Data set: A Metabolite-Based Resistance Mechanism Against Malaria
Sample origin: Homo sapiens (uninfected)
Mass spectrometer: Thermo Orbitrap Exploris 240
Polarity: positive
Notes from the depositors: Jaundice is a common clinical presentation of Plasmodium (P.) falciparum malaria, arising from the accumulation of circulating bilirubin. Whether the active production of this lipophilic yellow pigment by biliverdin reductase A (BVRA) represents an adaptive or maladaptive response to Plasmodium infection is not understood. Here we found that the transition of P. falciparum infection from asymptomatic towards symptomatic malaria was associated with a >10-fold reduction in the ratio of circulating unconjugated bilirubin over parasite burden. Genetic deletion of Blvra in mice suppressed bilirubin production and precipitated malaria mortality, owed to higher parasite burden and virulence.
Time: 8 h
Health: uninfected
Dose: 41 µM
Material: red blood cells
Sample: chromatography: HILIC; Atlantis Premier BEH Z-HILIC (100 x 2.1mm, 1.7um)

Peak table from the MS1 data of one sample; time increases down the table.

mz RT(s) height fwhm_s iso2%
242.6415 744 4.8e6 10 -
74.0963 745 1.2e7 5 -
278.0800 745 9.2e5 7 5
246.1808 746 3.0e6 7 -
74.0963 753 1.1e7 6 -
74.0963 756 1.2e7 7 -
74.0963 757 1.1e7 4 -
74.0962 760 1.1e7 6 -
146.1649 761 9.1e5 7 -
74.0963 771 1.1e7 8 -
74.0963 774 1.1e7 4 -
146.1649 774 1.7e6 11 -
181.1387 781 1.8e6 4 -
473.1189 781 9.8e5 7 3
175.1187 784 6.8e7 6 -
181.1387 784 1.0e7 6 -
74.0963 784 9.3e6 5 -
176.1219 784 4.7e6 6 -
176.1157 784 9.8e5 6 -
74.0963 790 1.1e7 10 -
74.0963 798 1.1e7 7 -
74.0963 802 9.9e6 5 -
147.1126 803 3.0e6 5 -
74.0963 804 1.0e7 5 -
153.1327 804 1.5e6 7 -
74.0963 805 1.0e7 4 -
74.0963 809 1.0e7 9 -
74.0963 816 1.0e7 4 -
74.0962 821 1.0e7 10 -
133.0968 822 3.1e6 3 -
146.1648 823 4.6e6 3 -
74.0962 824 8.4e6 4 -
133.0969 825 1.2e7 6 -
116.0704 825 2.9e6 6 -
115.0863 825 1.3e6 7 -
147.1682 825 1.1e6 7 -
74.0962 834 1.0e7 11 -
74.0963 845 9.6e6 13 -
146.1649 846 1.8e6 29 -
74.0962 858 9.3e6 6 -
74.0963 862 8.8e6 3 -
74.0962 864 9.4e6 5 -
890.8232 868 2.2e6 26 -
841.5558 868 1.6e6 26 -
757.3011 868 1.1e6 10 -
841.6115 868 1.1e6 15 -
757.5012 872 8.3e5 8 -
891.0586 873 9.0e5 21 -
757.2007 873 9.0e5 8 -
74.0963 873 8.5e6 4 -
890.9998 873 1.4e6 7 -
841.0554 873 1.2e6 8 -
797.1059 874 2.4e6 22 -
890.8821 874 2.1e6 25 -
841.1666 875 2.1e6 28 -
797.2640 875 1.4e6 8 -
841.6671 875 1.0e6 7 -
757.3511 875 1.0e6 18 -
841.3889 876 3.1e6 25 -
797.3167 876 1.2e6 21 -
796.8952 876 1.1e6 8 -
797.3694 876 9.9e5 20 -
757.2509 876 9.5e5 7 -
757.1507 876 8.6e5 5 -
74.0962 878 8.6e6 12 -
797.0006 881 2.2e6 7 -
890.8820 881 2.1e6 7 -
890.9408 881 1.6e6 7 -
841.6669 881 8.6e5 7 -
841.4446 882 2.8e6 7 -
890.5875 882 1.8e6 7 -
841.2221 883 3.0e6 7 4
757.2011 883 1.0e6 7 -
891.0586 883 9.1e5 7 -
796.8426 883 9.0e5 8 -
796.8952 884 1.0e6 7 -
841.3333 884 3.7e6 7 -
841.2778 884 3.3e6 7 -
841.1666 884 2.7e6 7 -
890.7641 884 2.6e6 8 -
890.7052 884 2.4e6 7 -
841.5560 884 1.7e6 7 -
796.9479 884 1.6e6 7 -
841.0553 884 1.5e6 6 -
841.6112 884 1.1e6 7 -
890.4696 884 8.5e5 7 -
74.0962 889 8.0e6 8 -
74.0962 893 7.1e6 3 -
74.0962 925 6.6e6 5 -
74.0962 929 6.1e6 11 -
74.0962 944 5.7e6 38 -
757.4013 946 2.2e6 21 -
841.6114 947 3.1e6 23 -
757.1511 947 1.7e6 15 -
796.7902 947 9.2e5 19 -
757.0507 947 8.3e5 8 -
890.9999 948 3.2e6 21 -
890.4114 948 1.3e6 11 -
799.3691 948 1.2e6 20 -
252.1626 948 1.1e6 8 -
840.5545 948 8.2e5 8 -
797.0007 949 5.2e6 27 -
757.3512 949 2.3e6 34 -
797.4751 949 1.2e6 18 -
635.1402 949 1.1e6 15 -
840.4989 949 8.6e5 10 -
68.1291 949 8.6e5 5 -
613.1582 950 2.0e7 9 7
841.5558 950 4.9e6 21 -
841.1112 950 4.5e6 34 -
890.5289 950 3.3e6 25 -
757.5014 950 1.2e6 18 -
759.4512 950 8.9e5 11 -
890.6466 951 6.4e6 31 -
890.9410 951 3.7e6 23 -
841.0555 951 2.9e6 24 -
891.0588 951 2.6e6 20 -
841.6670 951 2.3e6 31 -
891.1178 951 1.7e6 30 -
890.8231 952 6.3e6 31 -
890.8820 952 6.0e6 21 -
890.5877 952 4.6e6 32 -
796.8955 952 3.6e6 25 -
841.0001 952 1.8e6 23 17
799.2107 952 9.4e5 22 -
843.5548 952 8.7e5 22 -
840.3322 952 8.1e5 19 -
890.7643 953 6.9e6 23 -
797.3167 953 3.1e6 38 -
843.6111 953 1.0e6 14 -
893.2941 953 8.4e5 7 -
841.2778 954 9.0e6 34 5
890.7055 954 7.4e6 21 -
799.4220 954 9.9e5 18 -
759.4012 954 9.4e5 12 -
841.4445 955 7.1e6 24 -
841.1668 955 6.0e6 25 -
757.2511 955 2.6e6 23 -
890.4700 955 2.2e6 23 -
797.3694 955 2.1e6 32 -
757.4515 956 1.9e6 21 -
891.1766 956 1.0e6 32 -
757.3012 957 2.2e6 27 -
843.6666 957 1.0e6 18 -
799.3167 958 1.0e6 24 -
840.2766 958 7.9e5 13 -
841.2223 959 8.0e6 39 -
841.3889 960 8.6e6 35 -
797.1060 960 5.8e6 29 -
757.1009 960 1.5e6 19 -
799.1578 960 7.9e5 31 -
796.1574 960 7.9e5 15 -
797.4222 961 1.4e6 26 -
843.7223 962 9.4e5 21 -
841.7228 963 1.5e6 7 -
799.4745 963 1.0e6 18 -
799.2638 963 9.7e5 22 -
721.2871 963 8.1e5 6 -
796.3152 964 9.7e5 7 -
356.0752 966 1.1e6 8 -
797.0533 967 6.2e6 38 -
721.1443 967 8.2e5 4 -
797.1586 969 5.6e6 10 -
796.9481 969 4.7e6 10 -
796.8429 969 2.1e6 11 -
840.4432 969 1.2e6 7 -
796.7903 969 1.1e6 10 -
757.2012 970 2.2e6 10 -
721.3350 970 8.4e5 9 -
759.4009 970 8.0e5 7 -
797.2113 972 4.6e6 31 -
799.4215 972 1.1e6 5 -
843.7779 972 8.8e5 34 -
759.3511 972 8.5e5 17 -
841.3334 973 8.4e6 39 -
797.2640 973 3.7e6 37 -
841.7784 973 1.1e6 10 -
840.5546 973 9.1e5 6 -
843.6107 973 9.0e5 7 28
841.4443 978 6.0e6 12 -
797.0006 978 4.6e6 12 -
796.9480 978 4.1e6 11 -
797.4220 978 1.2e6 11 -
840.9999 978 1.1e6 12 -
843.6665 978 7.8e5 11 -
841.3332 979 7.1e6 12 -
797.1058 980 5.2e6 12 -
797.3693 980 1.9e6 12 -
757.1010 980 1.2e6 11 -
797.4749 980 9.2e5 11 -
799.3165 980 8.0e5 12 -
797.2112 981 4.3e6 12 -
890.8819 982 4.5e6 12 -
797.2638 982 3.5e6 11 -
757.3012 982 2.2e6 11 -
841.7781 982 8.6e5 10 -
799.2105 982 8.5e5 11 18
840.3324 982 8.4e5 10 -
759.4511 982 8.0e5 10 -
841.2778 983 7.6e6 12 -
841.5000 983 4.7e6 12 -
890.7054 983 4.7e6 12 -
797.3164 983 3.1e6 11 -
841.6668 983 2.1e6 11 -
796.8426 983 1.8e6 12 -
799.3691 983 8.2e5 10 -
841.3889 984 8.3e6 12 -
841.1109 984 3.8e6 12 -
890.9997 984 2.7e6 12 -
757.3512 984 2.1e6 11 30
890.4698 984 1.9e6 12 -
891.1174 984 1.3e6 12 -
840.3879 984 8.4e5 6 -
841.2222 985 6.6e6 12 -
890.6465 985 4.5e6 12 -
890.9407 985 3.2e6 12 -
890.5286 985 2.9e6 12 -
796.8955 985 2.5e6 12 -
841.0554 985 2.3e6 12 -
890.4110 985 1.0e6 12 -
891.1762 985 9.1e5 11 -
797.0533 986 5.2e6 12 -
841.1667 986 5.1e6 12 -
797.1585 986 5.0e6 12 -
757.2511 986 2.3e6 11 -
757.4011 986 1.9e6 11 -
757.4512 986 1.8e6 10 -
757.1511 986 1.8e6 11 -
796.7900 986 1.3e6 10 -
840.4436 986 8.8e5 5 -
842.4991 986 8.1e5 7 78
838.8310 986 7.9e5 5 40
841.7223 987 1.3e6 12 -
757.4014 991 1.7e6 13 -
841.6669 991 1.6e6 13 -
840.3882 991 9.1e5 14 -
840.4984 991 8.0e5 5 -
797.0534 992 4.9e6 13 -
797.0007 992 4.5e6 13 -
74.0962 992 4.5e6 16 -
757.5011 992 1.2e6 12 -
799.4213 992 1.1e6 13 -
799.3689 992 9.2e5 13 -
757.5518 992 8.3e5 10 -
797.1060 993 5.1e6 13 -
796.9482 993 3.4e6 13 -
841.5558 993 3.3e6 13 -
757.2511 993 2.3e6 13 -
757.1510 993 1.5e6 11 -
841.7782 993 8.3e5 9 -
841.1669 994 4.8e6 13 -
890.7643 995 4.8e6 13 -
890.5877 996 3.5e6 13 -
796.8954 996 2.5e6 13 -
757.4513 996 1.6e6 12 -
797.4222 996 1.4e6 12 -
841.3335 997 7.1e6 13 -
757.3513 997 1.8e6 13 -
843.6106 997 8.7e5 14 -
891.0585 998 1.8e6 13 -
757.1012 998 9.1e5 13 -
797.2640 999 3.1e6 13 -
799.4735 999 8.1e5 16 -
842.3317 1000 8.4e5 10 -
840.3323 1000 8.1e5 10 -
798.0520 1000 7.8e5 10 -
757.2011 1001 1.7e6 14 -
842.6095 1001 1.6e6 6 -
891.9976 1001 1.5e6 6 -
798.1571 1001 1.4e6 5 -
892.1155 1001 1.4e6 6 -
842.7204 1001 1.3e6 5 -
798.2101 1001 1.2e6 5 -
842.4428 1001 1.2e6 6 -
798.3677 1001 1.2e6 6 -
798.3153 1001 1.1e6 7 -
892.2336 1001 9.9e5 7 -
891.9388 1001 9.9e5 11 -
891.8799 1001 9.6e5 5 -
799.3156 1001 9.3e5 13 -
843.6660 1001 9.0e5 12 -
798.4203 1001 8.9e5 7 -
842.2210 1001 8.2e5 6 -
842.4983 1001 1.3e6 14 -
892.0565 1001 1.3e6 7 -
798.1041 1001 1.2e6 6 -
892.1743 1001 1.1e6 7 -
843.8314 1001 1.0e6 8 -
843.5552 1001 9.3e5 14 -
151.0350 1002 9.5e6 6 -
265.0152 1004 1.7e6 9 26
152.0358 1004 1.3e6 10 -
169.0455 1004 1.1e6 11 -
153.0325 1005 1.5e6 11 -
110.0084 1005 1.2e6 11 -
74.0963 1006 4.2e6 6 -
842.3872 1006 1.0e6 20 -
842.7767 1006 8.8e5 6 -
74.0962 1020 4.6e6 15 -
843.6664 1027 9.1e5 20 -
721.2876 1027 8.9e5 4 -
797.0533 1028 5.2e6 27 -
797.1059 1028 4.9e6 28 -
796.9481 1028 3.8e6 20 -
841.1111 1028 3.7e6 28 -
797.2639 1028 3.1e6 27 -
797.3165 1028 2.7e6 16 -
796.8954 1028 2.5e6 18 -
757.3512 1028 1.9e6 26 -
757.2511 1028 1.9e6 28 -
797.3694 1028 1.7e6 28 -
757.4512 1028 1.6e6 12 -
757.5515 1028 8.2e5 23 -
797.4750 1028 7.8e5 19 -
890.5877 1029 3.7e6 31 -
757.3012 1029 2.4e6 17 24
757.2010 1029 1.8e6 24 -
796.8429 1029 1.5e6 27 -
757.5015 1029 1.1e6 26 -
841.7227 1029 9.7e5 27 -
841.2778 1030 7.0e6 31 -
797.2112 1030 4.9e6 20 -
841.1668 1030 4.9e6 28 -
890.8231 1030 4.2e6 31 -
891.1176 1030 1.1e6 28 -
841.4444 1031 5.6e6 28 -
797.0007 1031 4.4e6 27 -
757.1510 1031 1.5e6 29 -
841.6668 1033 1.6e6 24 -
843.6100 1033 8.4e5 16 -
890.9998 1034 2.4e6 28 -
891.1764 1034 8.2e5 19 -
841.2223 1036 6.1e6 29 -
890.6465 1036 4.1e6 28 -
757.1009 1036 1.4e6 19 -
757.0510 1036 1.2e6 7 -
799.3689 1036 9.8e5 18 -
841.3333 1036 6.7e6 31 -
841.3889 1036 6.2e6 29 -
797.1585 1036 4.9e6 27 -
841.0556 1036 2.2e6 21 -
841.5001 1037 4.4e6 28 -
841.6113 1037 2.7e6 27 -
890.5287 1037 2.6e6 24 -
757.4012 1037 1.7e6 27 -
799.4748 1037 8.3e5 4 -
890.7054 1038 4.6e6 31 -
797.4220 1038 1.4e6 17 -
796.7900 1038 8.0e5 16 -
890.7642 1039 4.7e6 26 -
891.0587 1039 1.4e6 31 -
890.8820 1041 3.5e6 31 -
74.0962 1044 9.0e6 16 -
74.0963 1047 1.2e7 4 -
74.0963 1048 1.3e7 5 -
74.0963 1052 1.7e7 5 -
74.0963 1055 1.9e7 5 -
111.0915 1055 9.6e5 17 -
74.0963 1056 1.9e7 5 -
74.0963 1060 1.8e7 6 -
74.0964 1063 1.8e7 4 -
74.0963 1064 1.7e7 7 -
74.0963 1068 1.7e7 4 -
74.0963 1070 1.7e7 11 -
74.0963 1072 1.4e7 5 -
74.0963 1082 6.8e6 4 -
74.0963 1085 9.6e6 8 -
74.0964 1087 7.5e6 5 -
74.0963 1091 9.8e6 4 -
74.0963 1095 1.1e7 7 -
74.0963 1105 1.1e7 6 -
74.0963 1112 1.1e7 6 -
74.0963 1115 1.0e7 5 -
74.0963 1119 1.1e7 16 -
74.0962 1129 8.9e6 4 -
74.0963 1132 7.7e6 4 -
74.0963 1134 8.3e6 5 -
74.0963 1142 7.2e6 12 -
74.0963 1160 8.6e6 4 -
74.0963 1166 8.4e6 5 -
74.0962 1171 7.5e6 12 -
74.0963 1181 6.6e6 4 -
74.0962 1187 6.7e6 6 -
